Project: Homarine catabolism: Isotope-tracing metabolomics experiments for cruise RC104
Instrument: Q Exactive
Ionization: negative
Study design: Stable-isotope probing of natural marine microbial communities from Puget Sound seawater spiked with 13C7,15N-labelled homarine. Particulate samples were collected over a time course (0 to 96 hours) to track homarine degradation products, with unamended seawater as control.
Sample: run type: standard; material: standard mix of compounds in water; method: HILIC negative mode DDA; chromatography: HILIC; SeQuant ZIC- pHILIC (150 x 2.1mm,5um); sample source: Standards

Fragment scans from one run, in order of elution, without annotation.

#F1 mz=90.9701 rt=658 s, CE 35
**DOMINANT** 90.970
**TRACE** 50.002	59.966	64.018	65.013	69.079	74.990	75.961	79.917

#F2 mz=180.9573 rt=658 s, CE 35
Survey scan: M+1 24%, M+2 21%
**DOMINANT** 74.993
**MAJOR** 140.965
**MINOR** 158.975
**TRACE** 80.916	180.957

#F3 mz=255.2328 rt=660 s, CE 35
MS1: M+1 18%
**DOMINANT** 255.233
**TRACE** 74.992	148.961	172.976	214.933	215.943	223.111	228.933	237.950	241.911	241.923	242.922	250.939

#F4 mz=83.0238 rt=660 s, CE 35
**DOMINANT** 83.024
**TRACE** 55.905	65.013	66.994	68.000

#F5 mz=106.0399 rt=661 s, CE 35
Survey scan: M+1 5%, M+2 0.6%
**DOMINANT** 106.040
**MINOR** 64.018	65.013
**TRACE** 59.995	79.029	87.924	102.922	103.919

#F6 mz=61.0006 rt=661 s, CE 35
**DOMINANT** 60.992

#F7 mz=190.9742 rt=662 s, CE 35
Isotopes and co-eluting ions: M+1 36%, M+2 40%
**DOMINANT** 190.974
**TRACE** 74.992	76.990	90.970	132.983	134.981	150.958	164.939

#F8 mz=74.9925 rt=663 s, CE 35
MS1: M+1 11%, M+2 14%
**DOMINANT** 74.993

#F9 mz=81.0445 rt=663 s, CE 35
**DOMINANT** 81.045
**MINOR** 65.013
**TRACE** 51.075	59.955	64.018

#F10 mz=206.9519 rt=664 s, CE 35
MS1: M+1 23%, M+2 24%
**DOMINANT** 206.952
**TRACE** 74.993	126.904	132.983	188.941

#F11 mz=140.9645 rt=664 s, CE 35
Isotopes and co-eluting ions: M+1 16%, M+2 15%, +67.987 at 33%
**DOMINANT** 74.993
**TRACE** 63.961

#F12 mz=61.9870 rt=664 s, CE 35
**DOMINANT** 61.987
**MINOR** 61.995

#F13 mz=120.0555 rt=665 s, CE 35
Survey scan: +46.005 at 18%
**DOMINANT** 120.056
**TRACE** 61.987	65.013	65.951	79.029	83.996	88.062	94.992	103.919

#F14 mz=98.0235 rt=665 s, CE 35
**DOMINANT** 98.024
**TRACE** 60.027	70.029	70.950	75.945	75.999	76.005

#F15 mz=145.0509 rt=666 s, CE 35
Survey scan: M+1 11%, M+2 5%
**DOMINANT** 118.040
**MAJOR** 100.925	145.051
**TRACE** 50.917	65.013	77.013	96.010	98.018	129.977	133.970

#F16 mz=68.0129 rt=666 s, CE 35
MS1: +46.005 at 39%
**DOMINANT** 68.013
**MAJOR** 50.002
**TRACE** 65.997

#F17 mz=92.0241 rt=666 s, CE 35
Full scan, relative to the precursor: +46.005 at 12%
**DOMINANT** 65.013	92.024
**TRACE** 50.002	51.006	53.990	66.967	67.057	75.989

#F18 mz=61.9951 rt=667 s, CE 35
**DOMINANT** 61.987
**MINOR** 61.995

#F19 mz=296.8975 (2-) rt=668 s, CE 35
**DOMINANT** 261.913	288.958
**MAJOR** 248.965	256.891	257.929	262.414	314.937	322.918
**MINOR** 74.993	188.954	214.934	245.451	256.948	258.429	258.923	270.408	270.906	270.920	296.897	315.058	332.949	522.918

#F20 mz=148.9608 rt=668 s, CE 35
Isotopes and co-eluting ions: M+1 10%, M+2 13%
**DOMINANT** 148.961
**MAJOR** 74.993
**TRACE** 75.993	90.932	90.970	106.040

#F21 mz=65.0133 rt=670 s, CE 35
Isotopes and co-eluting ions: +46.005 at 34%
**DOMINANT** 65.013
**TRACE** 64.005	64.969

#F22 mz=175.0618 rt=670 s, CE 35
**DOMINANT** 148.961
**MAJOR** 74.993	134.981
**MINOR** 76.990
**TRACE** 65.013	75.993	81.045	90.970	105.045	106.040	132.056	132.983	133.040	133.051	134.035	135.982	148.051	149.962	152.970	156.944	157.051	175.062

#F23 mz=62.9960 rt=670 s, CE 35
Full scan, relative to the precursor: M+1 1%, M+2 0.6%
**DOMINANT** 62.996
**TRACE** 60.992

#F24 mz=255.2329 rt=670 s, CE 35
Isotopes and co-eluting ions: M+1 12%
**DOMINANT** 255.233
**TRACE** 74.993	78.958	148.961	172.976	174.941	207.948	214.933	215.943	215.954	222.158	228.933	228.945	229.932	241.911	241.923	241.935	242.922	250.939

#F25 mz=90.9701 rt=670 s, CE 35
**DOMINANT** 90.970
**TRACE** 50.002	59.966	74.990

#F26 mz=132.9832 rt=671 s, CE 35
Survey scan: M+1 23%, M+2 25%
**DOMINANT** 132.983
**TRACE** 65.013	74.993	91.029	92.032	93.000	106.040

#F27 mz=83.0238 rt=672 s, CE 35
**DOMINANT** 83.024
**TRACE** 55.018	65.013	70.105	75.108

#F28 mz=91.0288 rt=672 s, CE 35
**DOMINANT** 91.029
**MAJOR** 74.990
**MINOR** 50.002
**TRACE** 59.966	75.961

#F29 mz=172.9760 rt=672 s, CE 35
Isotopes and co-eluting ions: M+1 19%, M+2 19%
**DOMINANT** 132.983	172.976
**MAJOR** 74.993	154.947
**MINOR** 90.970	154.958
**TRACE** 65.013	119.024	132.056	133.984	146.035

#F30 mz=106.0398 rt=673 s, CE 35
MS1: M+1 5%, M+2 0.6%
**DOMINANT** 106.040
**MINOR** 64.018	65.013
**TRACE** 59.995	79.029	102.922	103.919

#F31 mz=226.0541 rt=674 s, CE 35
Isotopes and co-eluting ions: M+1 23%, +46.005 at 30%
**DOMINANT** 57.033	156.012
**MAJOR** 141.001	226.054
**MINOR** 61.987	78.958	171.006
**TRACE** 64.969	74.993	75.916	75.973	76.008	86.883	92.049	93.033	199.062

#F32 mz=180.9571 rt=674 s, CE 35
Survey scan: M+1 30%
**DOMINANT** 74.993
**MAJOR** 140.965
**MINOR** 158.975
**TRACE** 75.993	78.958	180.957

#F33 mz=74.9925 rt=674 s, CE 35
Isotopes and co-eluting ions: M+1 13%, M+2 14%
**DOMINANT** 74.993
**TRACE** 59.966

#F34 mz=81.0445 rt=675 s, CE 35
**DOMINANT** 81.045
**MINOR** 65.013
**TRACE** 64.018	69.931	69.969

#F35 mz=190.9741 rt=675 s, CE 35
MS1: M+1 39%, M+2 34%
**DOMINANT** 190.974
**TRACE** 74.993	76.990	90.970	132.983	134.981	150.958	164.939

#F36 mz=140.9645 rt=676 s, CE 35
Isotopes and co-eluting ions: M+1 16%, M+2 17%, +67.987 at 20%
**DOMINANT** 74.993
**TRACE** 63.961	75.993

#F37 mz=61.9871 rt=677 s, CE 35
**DOMINANT** 61.987
**MINOR** 61.995

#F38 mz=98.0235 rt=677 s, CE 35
**DOMINANT** 98.024
**TRACE** 92.989	95.979

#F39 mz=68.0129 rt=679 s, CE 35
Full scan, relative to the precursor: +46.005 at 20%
**DOMINANT** 68.013
**MAJOR** 50.002
**TRACE** 59.605	65.997

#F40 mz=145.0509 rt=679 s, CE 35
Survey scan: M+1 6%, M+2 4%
**DOMINANT** 118.040
**MAJOR** 100.925	145.051
**MINOR** 77.013
**TRACE** 51.932	75.947	85.084	101.060	101.923

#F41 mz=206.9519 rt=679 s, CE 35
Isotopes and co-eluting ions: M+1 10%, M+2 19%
**DOMINANT** 206.952
**TRACE** 74.993	126.904	132.983

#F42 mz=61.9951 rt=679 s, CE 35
**DOMINANT** 61.987
**MINOR** 61.995

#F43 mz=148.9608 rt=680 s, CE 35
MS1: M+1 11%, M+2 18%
**DOMINANT** 148.961
**MAJOR** 74.993
**TRACE** 75.993	90.932	106.040

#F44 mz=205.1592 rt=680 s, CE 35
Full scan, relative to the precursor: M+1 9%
**DOMINANT** 205.159
**TRACE** 107.035

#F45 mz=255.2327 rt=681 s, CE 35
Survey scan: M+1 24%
**DOMINANT** 255.233
**TRACE** 74.993	78.958	152.995	171.005	172.976	182.058	228.933	241.923

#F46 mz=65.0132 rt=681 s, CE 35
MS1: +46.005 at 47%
**DOMINANT** 65.013
**TRACE** 64.006	64.969

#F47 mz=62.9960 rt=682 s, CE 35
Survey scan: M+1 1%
**DOMINANT** 62.996
**TRACE** 60.992

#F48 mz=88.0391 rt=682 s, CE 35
**DOMINANT** 88.039
**TRACE** 69.942

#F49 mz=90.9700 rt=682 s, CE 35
**DOMINANT** 90.970
**TRACE** 50.002	59.966	74.990

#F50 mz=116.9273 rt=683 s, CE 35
**DOMINANT** 116.927
**MAJOR** 73.028
**MINOR** 99.925
**TRACE** 90.008	99.008

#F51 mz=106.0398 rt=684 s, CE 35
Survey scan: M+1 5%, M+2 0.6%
**DOMINANT** 106.040
**MINOR** 64.018	65.013
**TRACE** 59.995	79.029	102.922	103.919

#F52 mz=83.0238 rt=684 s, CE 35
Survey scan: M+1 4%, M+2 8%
**DOMINANT** 83.024
**TRACE** 56.000	68.000

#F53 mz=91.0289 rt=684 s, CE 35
**DOMINANT** 91.029
**MAJOR** 74.990
**MINOR** 50.002
**TRACE** 59.966	69.888	71.992

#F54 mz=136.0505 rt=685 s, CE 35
**DOMINANT** 136.051
**MAJOR** 67.029	118.040
**MINOR** 77.964	93.033	96.032	106.040	109.039	113.861	129.940

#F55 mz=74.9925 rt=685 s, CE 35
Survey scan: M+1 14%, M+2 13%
**DOMINANT** 74.993
**TRACE** 59.966

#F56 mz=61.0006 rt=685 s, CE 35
**DOMINANT** 60.992

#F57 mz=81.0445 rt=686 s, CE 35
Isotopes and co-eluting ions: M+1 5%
**DOMINANT** 81.045
**MINOR** 65.013
**TRACE** 64.018	72.924	75.883

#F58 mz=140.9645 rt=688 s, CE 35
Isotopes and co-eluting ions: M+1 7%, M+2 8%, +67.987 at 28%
**DOMINANT** 74.993
**TRACE** 63.961	140.964

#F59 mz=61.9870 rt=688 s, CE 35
**DOMINANT** 61.987
**MINOR** 61.995

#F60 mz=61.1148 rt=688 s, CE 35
**DOMINANT** 60.992

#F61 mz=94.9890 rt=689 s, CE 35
**DOMINANT** 76.969
**TRACE** 78.958

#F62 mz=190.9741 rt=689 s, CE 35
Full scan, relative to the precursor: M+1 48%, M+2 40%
**DOMINANT** 190.974
**TRACE** 74.992	81.045	90.970	132.983	134.981	149.082	150.958	164.939	172.963

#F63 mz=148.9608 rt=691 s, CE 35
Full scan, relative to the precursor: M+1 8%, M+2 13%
**DOMINANT** 148.961
**MAJOR** 74.993
**TRACE** 75.993	90.932	106.040
